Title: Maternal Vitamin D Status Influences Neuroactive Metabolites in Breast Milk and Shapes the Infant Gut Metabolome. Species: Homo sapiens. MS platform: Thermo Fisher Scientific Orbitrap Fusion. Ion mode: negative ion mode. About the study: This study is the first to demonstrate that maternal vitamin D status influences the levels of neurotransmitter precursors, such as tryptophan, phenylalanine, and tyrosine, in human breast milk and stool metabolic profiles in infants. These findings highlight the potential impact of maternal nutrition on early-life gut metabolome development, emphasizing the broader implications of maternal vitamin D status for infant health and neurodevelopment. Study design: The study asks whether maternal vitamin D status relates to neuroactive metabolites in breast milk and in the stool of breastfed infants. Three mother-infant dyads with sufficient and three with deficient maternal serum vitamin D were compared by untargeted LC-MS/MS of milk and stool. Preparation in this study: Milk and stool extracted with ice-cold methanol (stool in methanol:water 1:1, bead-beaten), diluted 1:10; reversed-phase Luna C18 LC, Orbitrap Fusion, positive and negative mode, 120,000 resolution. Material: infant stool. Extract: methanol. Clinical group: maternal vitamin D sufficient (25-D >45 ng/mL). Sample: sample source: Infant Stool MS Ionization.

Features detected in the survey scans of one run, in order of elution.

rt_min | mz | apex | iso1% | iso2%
2.47 | 325.1137 | 2.0e4 | - | -
2.48 | 145.0506 | 5.5e4 | - | -
2.48 | 255.0722 | 4.9e4 | - | -
2.48 | 337.1614 | 3.6e4 | - | -
2.48 | 211.0823 | 3.3e4 | - | -
2.48 | 326.1090 | 2.6e4 | - | -
2.48 | 195.0874 | 2.3e4 | - | -
2.50 | 194.0493 | 2.1e4 | - | -
2.51 | 187.1088 | 4.8e4 | 10 | -
2.51 | 273.1206 | 4.5e4 | 15 | -
2.51 | 239.0773 | 2.7e4 | - | -
2.51 | 313.1339 | 2.6e4 | - | -
2.51 | 212.0677 | 2.4e4 | - | -
2.51 | 204.0876 | 2.0e4 | - | -
2.51 | 340.1245 | 2.0e4 | - | -
2.52 | 163.0612 | 1.1e5 | - | -
2.52 | 129.0557 | 9.2e4 | - | -
2.52 | 181.0718 | 8.6e4 | - | -
2.52 | 274.1774 | 4.2e4 | 15 | -
2.52 | 333.0752 | 3.6e4 | - | -
2.52 | 171.0524 | 3.1e4 | - | -
2.52 | 449.1465 | 2.9e4 | - | -
2.52 | 574.1985 | 2.7e4 | 31 | -
2.52 | 217.0043 | 1.9e4 | - | -
2.53 | 144.0666 | 7.0e4 | - | -
2.53 | 145.0506 | 5.8e4 | - | -
2.53 | 379.0568 | 3.7e4 | 14 | -
2.53 | 298.1229 | 2.7e4 | - | -
2.53 | 127.0400 | 1.8e4 | - | -
2.53 | 329.1286 | 3.8e4 | 15 | -
2.53 | 390.0728 | 3.5e4 | - | -
2.53 | 507.1521 | 2.9e4 | 19 | -
2.53 | 333.0514 | 2.4e4 | - | -
2.53 | 172.0979 | 2.2e4 | - | -
2.53 | 215.1037 | 1.9e4 | - | -
2.54 | 332.0674 | 1.1e5 | - | -
2.54 | 378.0728 | 7.9e4 | 13 | -
2.54 | 335.0756 | 3.0e4 | - | -
2.55 | 262.0020 | 1.0e5 | 9 | 32
2.55 | 306.9995 | 4.1e4 | - | -
2.55 | 243.0623 | 4.0e4 | - | -
2.56 | 260.9942 | 9.9e4 | 7 | -
2.56 | 174.9561 | 2.6e4 | - | -
2.56 | 112.9855 | 7.8e4 | - | -
2.56 | 349.0462 | 4.8e4 | 17 | -
2.56 | 436.0784 | 3.4e4 | - | -
2.56 | 162.9825 | 3.1e4 | - | -
2.59 | 175.0612 | 4.6e4 | - | -
2.59 | 151.0261 | 1.9e4 | - | -
2.60 | 307.9835 | 6.8e4 | - | -
2.60 | 277.9730 | 5.8e4 | - | -
2.60 | 114.9340 | 5.2e4 | - | -
2.61 | 192.9288 | 1.9e4 | - | -
2.61 | 158.9786 | 3.4e4 | - | -
2.62 | 365.0047 | 6.1e4 | - | -
2.62 | 233.9832 | 3.0e4 | - | -
2.64 | 135.0298 | 9.5e4 | - | -
2.64 | 114.9340 | 5.6e4 | - | -
2.64 | 165.0405 | 4.2e4 | - | -
2.65 | 115.9206 | 3.3e4 | - | -
2.65 | 318.9992 | 3.0e4 | - | -
2.65 | 247.9625 | 2.4e4 | - | -
2.66 | 145.9308 | 1.1e5 | - | -
2.66 | 193.0354 | 6.8e4 | 6 | -
2.66 | 216.0877 | 3.7e4 | 13 | -
2.66 | 144.9234 | 1.8e4 | - | -
2.66 | 189.0629 | 4.4e4 | - | -
2.66 | 216.8537 | 1.9e4 | - | -
2.67 | 118.9268 | 3.2e4 | - | -
2.67 | 236.9295 | 2.3e4 | - | -
2.68 | 149.0455 | 1.1e5 | - | -
2.68 | 293.0813 | 4.2e4 | 12 | -
2.68 | 146.0571 | 2.5e4 | - | -
2.69 | 132.0302 | 2.8e4 | - | -
2.70 | 121.0294 | 4.6e4 | - | -
2.70 | 292.9662 | 2.0e4 | - | -
2.71 | 129.0557 | 9.2e4 | - | -
2.71 | 117.0192 | 5.7e4 | - | -
2.71 | 145.0506 | 5.5e4 | - | -
2.71 | 355.0878 | 2.1e4 | 13 | -
2.72 | 191.0561 | 1.8e4 | - | -
2.73 | 352.8532 | 5.9e4 | - | -
2.73 | 190.9285 | 5.7e4 | - | -
2.73 | 111.0199 | 4.0e4 | - | -
2.74 | 261.8510 | 5.2e4 | - | -
2.74 | 114.9340 | 5.1e4 | - | -
2.74 | 203.9364 | 3.3e4 | - | -
2.75 | 207.9312 | 9.5e4 | - | -
2.77 | 233.9308 | 3.5e4 | - | -
2.77 | 307.8558 | 2.1e4 | - | -
2.78 | 146.9386 | 3.5e4 | - | -
2.79 | 396.1145 | 3.2e4 | 18 | -
2.80 | 146.0458 | 9.8e4 | - | -
2.80 | 193.0717 | 2.3e4 | - | -
2.81 | 267.0723 | 7.3e4 | 10 | -
2.81 | 144.0666 | 5.9e4 | - | -
2.81 | 117.0192 | 5.2e4 | - | -
2.81 | 384.1508 | 3.1e4 | 20 | -
2.82 | 111.0199 | 6.7e4 | - | -
2.82 | 121.0294 | 4.5e4 | - | -
2.83 | 145.0506 | 6.8e4 | - | -
2.84 | 333.0514 | 2.5e4 | - | -
2.85 | 105.0192 | 4.0e4 | - | -
2.88 | 117.0192 | 5.3e4 | 6 | -
2.88 | 231.0486 | 5.0e4 | - | -
2.89 | 163.0648 | 2.7e4 | - | -
2.90 | 144.0666 | 6.7e4 | - | -
2.90 | 105.0192 | 5.2e4 | - | -
2.91 | 177.0404 | 1.2e5 | - | -
2.91 | 264.9864 | 2.3e4 | - | -
2.92 | 145.0506 | 8.8e4 | - | -
2.92 | 163.0570 | 2.4e4 | - | -
2.92 | 406.9003 | 2.1e4 | - | -
2.93 | 146.0458 | 7.9e4 | - | -
2.93 | 291.9887 | 1.9e4 | - | -
2.94 | 380.0408 | 9.7e4 | 12 | -
2.95 | 145.0506 | 9.4e4 | - | -
2.95 | 163.0661 | 3.6e4 | - | -
2.96 | 167.0210 | 2.8e4 | - | -
2.96 | 163.0573 | 2.7e4 | - | -
2.99 | 163.0649 | 3.4e4 | - | -
2.99 | 472.1672 | 2.1e4 | - | -
2.99 | 408.0237 | 2.1e4 | - | -
3.00 | 105.0192 | 7.1e4 | - | -
3.00 | 163.0572 | 2.7e4 | - | -
3.00 | 167.9972 | 2.0e4 | - | -
3.01 | 112.9855 | 4.0e4 | - | -
3.02 | 146.0458 | 7.5e4 | - | -
3.03 | 253.0501 | 6.5e4 | 10 | -
3.03 | 117.0192 | 5.7e4 | - | -
3.04 | 117.9286 | 7.7e4 | - | -
3.04 | 131.0713 | 2.7e4 | - | -
3.05 | 454.1566 | 4.2e4 | 20 | -
3.05 | 163.0579 | 2.3e4 | - | -
3.05 | 112.9855 | 4.3e4 | - | -
3.05 | 231.9314 | 2.8e4 | - | -
3.07 | 105.0192 | 6.3e4 | - | -
3.07 | 349.9938 | 2.2e4 | - | -
3.08 | 202.0712 | 1.8e4 | - | -
3.10 | 259.0130 | 1.0e5 | - | -
3.10 | 129.0557 | 8.8e4 | - | -
3.10 | 199.9694 | 8.6e4 | - | -
3.11 | 121.0294 | 4.8e4 | - | -
3.11 | 112.9855 | 4.0e4 | - | -
3.12 | 144.0666 | 6.4e4 | - | -
3.13 | 163.0579 | 2.0e4 | - | -
3.13 | 117.0192 | 5.7e4 | - | -
3.14 | 118.9985 | 2.8e4 | - | -
3.16 | 205.8397 | 1.0e5 | - | -
3.16 | 326.0646 | 5.1e4 | 12 | 32
3.16 | 125.8731 | 3.2e4 | - | -
3.16 | 256.0595 | 3.0e4 | - | -
3.16 | 215.0328 | 2.4e4 | - | -
3.17 | 215.8685 | 5.1e4 | - | -
3.17 | 252.9573 | 3.1e4 | - | -
3.17 | 180.8996 | 1.8e4 | - | -
3.18 | 287.9261 | 1.2e5 | 6 | 60
3.18 | 251.9494 | 1.0e5 | 7 | 28
3.18 | 117.9286 | 7.6e4 | - | -
3.18 | 160.8421 | 6.0e4 | - | -
3.18 | 146.0458 | 5.5e4 | - | -
3.18 | 217.8655 | 3.7e4 | - | -
3.18 | 221.0198 | 3.2e4 | - | -
3.18 | 209.8338 | 3.2e4 | - | -
3.18 | 199.0380 | 2.4e4 | - | -
3.18 | 193.8156 | 2.3e4 | - | -
3.18 | 162.8393 | 5.6e4 | - | -
3.18 | 201.8022 | 5.3e4 | - | -
3.18 | 105.0192 | 4.4e4 | - | -
3.18 | 118.9985 | 3.7e4 | - | -
3.19 | 207.8367 | 8.6e4 | - | -
3.20 | 225.8973 | 8.5e4 | 5 | 32
3.22 | 163.0644 | 3.4e4 | - | -
3.23 | 118.9985 | 4.2e4 | - | -
3.24 | 129.0557 | 8.8e4 | - | -
3.24 | 112.9855 | 4.1e4 | - | -
3.25 | 117.0192 | 5.6e4 | - | -
3.25 | 121.0294 | 4.8e4 | - | -
3.26 | 289.0235 | 2.0e4 | - | -
3.29 | 117.9286 | 6.3e4 | - | -
3.29 | 118.9985 | 3.6e4 | - | -
3.29 | 163.0660 | 2.4e4 | - | -
3.30 | 145.0506 | 8.8e4 | - | -
3.30 | 202.0714 | 2.1e4 | - | -
3.31 | 144.0666 | 6.1e4 | - | -
3.31 | 202.0844 | 1.8e4 | - | -
3.32 | 121.0294 | 4.4e4 | - | -
3.33 | 117.9286 | 6.4e4 | - | -
3.34 | 112.9855 | 4.4e4 | - | -
3.34 | 231.0486 | 3.5e4 | - | -
3.34 | 163.0569 | 2.6e4 | - | -
3.35 | 117.0192 | 5.7e4 | - | -
3.35 | 202.0714 | 2.2e4 | - | -
3.36 | 114.9340 | 3.1e4 | - | -
3.37 | 118.9985 | 5.0e4 | - | -
3.37 | 112.9855 | 3.5e4 | - | -
3.39 | 145.0506 | 9.5e4 | - | -
3.40 | 124.9913 | 6.9e4 | - | -
3.40 | 118.9985 | 5.8e4 | - | -
3.41 | 121.0294 | 4.4e4 | - | -
3.41 | 112.9855 | 3.8e4 | - | -
3.42 | 117.9286 | 6.1e4 | - | -
3.43 | 133.0142 | 1.1e5 | - | -
3.43 | 163.0651 | 3.6e4 | - | -
3.43 | 264.9864 | 2.1e4 | - | -
3.45 | 114.9340 | 2.7e4 | - | -
3.45 | 117.0192 | 6.3e4 | - | -
3.45 | 253.0566 | 4.4e4 | - | -
3.46 | 163.0661 | 3.6e4 | - | -
3.47 | 163.0650 | 4.5e4 | - | -
3.47 | 112.9855 | 4.0e4 | - | -
3.48 | 163.0573 | 3.0e4 | - | -
3.50 | 111.0199 | 7.5e4 | - | -
3.50 | 112.9855 | 3.8e4 | - | -
3.50 | 114.9340 | 2.6e4 | - | -
3.52 | 144.0666 | 6.3e4 | - | -
3.53 | 121.0294 | 4.4e4 | - | -
3.54 | 117.9286 | 6.1e4 | - | -
3.55 | 145.0506 | 1.2e5 | - | -
3.55 | 118.9985 | 4.8e4 | - | -
3.55 | 145.0618 | 3.0e4 | - | -
3.57 | 164.0578 | 4.9e4 | 7 | -
3.57 | 243.0623 | 3.8e4 | - | -
3.57 | 266.0705 | 3.5e4 | 12 | -
3.57 | 151.0261 | 2.8e4 | - | -
3.58 | 165.0226 | 5.3e4 | 8 | -
3.58 | 163.0569 | 3.2e4 | - | -
3.58 | 281.0271 | 1.9e4 | - | -
3.59 | 117.9286 | 6.4e4 | - | -
3.59 | 133.0142 | 5.9e4 | - | -
3.59 | 187.0724 | 1.1e5 | 9 | -
3.60 | 112.9855 | 3.4e4 | - | -
3.61 | 133.0142 | 5.2e4 | - | -
3.62 | 306.0042 | 1.2e5 | 9 | -
3.62 | 231.9676 | 4.1e4 | - | -
3.62 | 349.1112 | 3.4e4 | - | -
3.62 | 415.1456 | 1.9e4 | - | -
3.62 | 318.0046 | 3.1e4 | - | -
3.62 | 307.0121 | 2.4e4 | - | -
3.64 | 161.0457 | 5.2e4 | - | -
3.64 | 112.9855 | 3.8e4 | - | -
3.64 | 114.9340 | 2.6e4 | - | -
3.65 | 144.0666 | 6.1e4 | - | -
3.65 | 233.9469 | 5.0e4 | - | -
3.65 | 200.9862 | 2.4e4 | - | -
3.65 | 188.9492 | 2.4e4 | - | -
3.66 | 331.0893 | 4.8e4 | 16 | -
3.66 | 163.0577 | 3.5e4 | - | -
3.67 | 145.9308 | 6.1e4 | - | -
3.67 | 161.0456 | 5.3e4 | - | -
3.67 | 121.0294 | 4.4e4 | - | -
3.69 | 118.9985 | 4.3e4 | - | -
3.69 | 163.0653 | 3.0e4 | - | -
3.70 | 121.0294 | 4.4e4 | - | -
3.71 | 144.0666 | 6.4e4 | - | -
3.72 | 117.9286 | 7.2e4 | - | -
3.72 | 145.9308 | 6.4e4 | - | -
3.73 | 364.0095 | 3.3e4 | 8 | -
3.74 | 266.9464 | 3.7e4 | - | -
3.75 | 174.0408 | 7.4e4 | - | -
3.75 | 144.0666 | 6.4e4 | - | -
3.76 | 129.0557 | 9.6e4 | - | -
3.77 | 121.0294 | 5.0e4 | - | -
3.79 | 174.0407 | 1.1e5 | - | -
3.79 | 144.0666 | 6.4e4 | - | -
3.79 | 315.0582 | 3.2e4 | 21 | -
3.79 | 317.8769 | 1.9e4 | - | -
3.81 | 201.9572 | 2.3e4 | - | -
3.81 | 130.0226 | 1.9e4 | - | -
3.82 | 347.9781 | 4.5e4 | - | -
3.83 | 245.9469 | 1.1e5 | 6 | -
3.83 | 103.0400 | 2.9e4 | - | -
3.86 | 246.9549 | 1.1e5 | - | -
3.86 | 144.0666 | 6.1e4 | - | -
3.86 | 112.9855 | 4.0e4 | - | -
3.86 | 145.0506 | 4.3e4 | - | -
3.86 | 131.0713 | 2.8e4 | - | -
3.89 | 161.0455 | 4.3e4 | - | -
3.89 | 110.9757 | 3.5e4 | - | -
3.89 | 184.9547 | 1.9e4 | - | -
3.92 | 117.9286 | 7.3e4 | - | -
3.93 | 331.0357 | 5.4e4 | - | -
3.94 | 110.9757 | 4.7e4 | - | -
3.94 | 381.0150 | 2.2e4 | - | -
3.95 | 174.0410 | 8.2e4 | - | -
3.95 | 145.0506 | 4.4e4 | - | -
3.96 | 202.0715 | 2.0e4 | - | -
3.97 | 202.0844 | 2.0e4 | - | -
3.98 | 118.9985 | 3.6e4 | - | -
3.98 | 156.0302 | 3.4e4 | - | -
4.00 | 145.9308 | 7.0e4 | - | -
4.00 | 438.1252 | 4.0e4 | - | -
4.00 | 408.0238 | 1.9e4 | - | -
4.01 | 112.9855 | 3.9e4 | - | -
4.01 | 161.0456 | 3.6e4 | - | -
4.02 | 115.0400 | 2.9e4 | - | -
4.03 | 380.0831 | 7.3e4 | - | -
4.04 | 145.0506 | 4.2e4 | - | -
4.04 | 390.0129 | 3.0e4 | - | -
4.06 | 144.0666 | 7.1e4 | - | -
4.07 | 435.0104 | 2.2e4 | - | -
4.07 | 370.9942 | 1.9e4 | - | -
4.08 | 324.9887 | 2.5e4 | 16 | -
4.10 | 114.9340 | 3.1e4 | - | -
4.13 | 325.9966 | 2.1e4 | - | -
4.15 | 145.0506 | 4.6e4 | - | -
4.15 | 145.9308 | 8.4e4 | - | -
4.15 | 128.0352 | 5.1e4 | - | -
4.15 | 133.0506 | 4.6e4 | - | -
4.15 | 456.0836 | 2.2e4 | - | -
4.16 | 207.9312 | 6.6e4 | - | -
4.19 | 144.0666 | 7.0e4 | - | -
4.19 | 145.0506 | 4.7e4 | - | -
4.19 | 118.9985 | 3.1e4 | - | -
4.20 | 135.0312 | 8.9e4 | - | -
4.20 | 115.0400 | 3.0e4 | - | -
4.22 | 135.0312 | 6.3e4 | - | -
4.22 | 129.0193 | 4.0e4 | - | -
4.23 | 133.0506 | 5.3e4 | 7 | -
4.23 | 114.9340 | 3.5e4 | - | -
4.23 | 278.0180 | 2.3e4 | 12 | -
4.23 | 202.0847 | 1.8e4 | - | -
4.24 | 276.0175 | 1.0e5 | - | -
4.24 | 275.0099 | 7.7e4 | 7 | -
4.26 | 135.0312 | 4.1e4 | - | -
4.27 | 144.0666 | 7.3e4 | - | -
4.27 | 360.0986 | 3.2e4 | - | -
4.30 | 162.9824 | 3.7e4 | - | -
4.31 | 118.9985 | 3.2e4 | - | -
4.32 | 321.0150 | 4.8e4 | - | -
4.32 | 112.9855 | 4.2e4 | - | -
4.32 | 361.1065 | 2.4e4 | 24 | 76
4.32 | 202.0844 | 2.0e4 | - | -
4.33 | 406.1042 | 6.1e4 | - | -
4.33 | 145.9307 | 7.6e4 | - | -
4.33 | 145.0506 | 4.1e4 | - | -
4.33 | 443.1360 | 1.9e4 | - | -
4.35 | 121.0294 | 5.4e4 | - | -
4.35 | 118.9985 | 3.2e4 | - | -
4.36 | 112.9855 | 4.5e4 | - | -
4.36 | 115.0400 | 3.0e4 | - | -
4.39 | 152.0295 | 3.6e4 | - | -
4.40 | 147.0298 | 7.7e4 | - | -
4.40 | 358.0466 | 3.3e4 | - | -
4.41 | 129.0386 | 4.3e4 | - | -
4.43 | 272.9579 | 3.8e4 | - | -
4.44 | 144.0666 | 6.3e4 | - | -
4.44 | 114.9340 | 3.2e4 | - | -
4.44 | 227.9603 | 2.7e4 | - | -
4.45 | 117.9286 | 8.0e4 | - | -
4.46 | 145.9308 | 8.4e4 | - | -
4.46 | 437.9426 | 2.1e4 | - | -
4.49 | 155.0098 | 2.3e4 | - | -
4.49 | 146.9386 | 4.4e4 | - | -
4.51 | 163.0612 | 1.3e5 | - | -
4.51 | 166.0180 | 7.3e4 | - | -
4.52 | 129.0556 | 1.0e5 | - | -
4.52 | 145.0506 | 4.7e4 | - | -
4.52 | 112.9855 | 4.3e4 | - | -
4.52 | 114.9340 | 3.2e4 | - | -
4.52 | 144.0666 | 7.1e4 | - | -
4.52 | 115.0400 | 2.9e4 | - | -
4.52 | 202.0716 | 2.2e4 | - | -
4.54 | 313.9591 | 2.3e4 | - | -
4.55 | 147.0298 | 5.8e4 | - | -
4.55 | 152.0232 | 1.9e4 | - | -
4.56 | 160.0615 | 7.3e4 | - | -
4.56 | 144.0666 | 6.4e4 | - | -
4.56 | 341.9536 | 3.3e4 | - | -
4.56 | 296.9562 | 2.8e4 | - | -
4.59 | 147.0299 | 5.2e4 | - | -
4.60 | 188.9129 | 2.2e4 | - | -
4.61 | 145.9308 | 9.1e4 | - | -
4.61 | 207.9312 | 8.3e4 | - | -
4.61 | 133.0506 | 3.3e4 | - | -
4.62 | 163.0612 | 1.1e5 | - | -
4.62 | 233.9308 | 3.5e4 | - | -
4.63 | 202.0846 | 2.1e4 | - | -
4.63 | 202.0709 | 1.8e4 | - | -
4.64 | 129.0557 | 9.8e4 | - | -
4.64 | 261.8510 | 3.8e4 | - | -
4.64 | 307.8558 | 2.8e4 | - | -
4.64 | 190.9285 | 8.5e4 | - | -
4.64 | 146.9386 | 5.2e4 | - | -
4.64 | 145.0142 | 2.8e4 | - | -
4.65 | 121.0294 | 5.5e4 | - | -
4.65 | 114.9340 | 3.2e4 | - | -
4.66 | 133.0506 | 3.1e4 | - | -
4.66 | 309.8562 | 1.8e4 | - | -
4.67 | 207.9312 | 7.8e4 | - | -
4.67 | 352.8532 | 6.6e4 | 6 | -
4.68 | 144.0666 | 6.9e4 | - | -
4.69 | 129.0557 | 9.8e4 | - | -
4.69 | 112.9855 | 4.3e4 | - | -
4.69 | 145.0506 | 4.0e4 | - | -
4.69 | 118.9985 | 2.3e4 | - | -
4.69 | 144.9232 | 2.0e4 | - | -
4.71 | 115.9207 | 1.8e4 | - | -
4.71 | 118.0225 | 3.2e4 | - | -
4.74 | 121.0294 | 5.1e4 | - | -
